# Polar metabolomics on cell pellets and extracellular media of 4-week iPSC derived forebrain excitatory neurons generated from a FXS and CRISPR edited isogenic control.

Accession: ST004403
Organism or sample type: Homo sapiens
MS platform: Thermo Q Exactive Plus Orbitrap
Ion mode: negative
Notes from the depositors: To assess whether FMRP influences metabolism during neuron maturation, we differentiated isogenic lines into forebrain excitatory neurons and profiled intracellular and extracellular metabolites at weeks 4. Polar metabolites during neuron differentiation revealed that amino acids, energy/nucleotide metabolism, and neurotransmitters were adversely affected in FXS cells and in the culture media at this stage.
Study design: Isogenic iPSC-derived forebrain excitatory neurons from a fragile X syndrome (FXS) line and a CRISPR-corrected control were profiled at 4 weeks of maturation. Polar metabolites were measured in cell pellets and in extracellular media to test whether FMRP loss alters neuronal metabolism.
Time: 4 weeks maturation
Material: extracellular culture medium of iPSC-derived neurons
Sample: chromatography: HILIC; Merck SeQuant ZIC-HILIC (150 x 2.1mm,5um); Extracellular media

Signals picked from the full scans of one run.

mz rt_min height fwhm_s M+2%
213.089 8.49 2.3e5 6 -
120.019 8.49 2.3e5 6 -
190.073 8.49 2.2e5 6 -
174.066 8.49 2.2e5 4 -
123.019 8.49 2.1e5 6 -
151.050 8.49 2.1e5 7 -
140.046 8.49 2.0e5 4 -
161.082 8.49 1.9e5 6 -
178.061 8.49 1.9e5 4 -
162.078 8.49 1.9e5 4 -
135.029 8.49 1.8e5 11 -
205.072 8.49 1.8e5 6 -
96.055 8.49 1.7e5 7 -
212.094 8.49 1.5e5 6 -
191.093 8.49 1.5e5 6 -
177.040 8.49 1.4e5 7 -
164.082 8.49 1.4e5 6 -
230.104 8.49 1.4e5 4 -
153.030 8.49 1.3e5 6 -
180.077 8.49 1.3e5 6 -
176.057 8.49 1.3e5 4 -
100.003 8.49 1.1e5 7 -
105.037 8.52 8.5e5 10 -
286.115 8.54 4.4e5 14 -
144.027 8.54 2.1e5 19 -
358.085 8.54 1.6e5 8 -
154.068 8.54 1.3e5 32 -
189.012 8.54 1.3e5 14 -
105.031 8.54 1.2e5 13 -
72.008 8.56 3.8e5 13 -
217.063 8.56 3.1e5 9 -
253.042 8.56 2.0e5 11 -
154.055 8.56 1.4e5 13 -
239.040 8.56 1.2e5 28 -
285.987 8.57 1.5e5 10 -
278.001 8.59 9.5e5 17 -
243.071 8.59 3.6e5 9 -
102.055 8.59 3.0e5 29 -
131.035 8.59 2.7e5 6 -
108.041 8.59 1.9e5 9 -
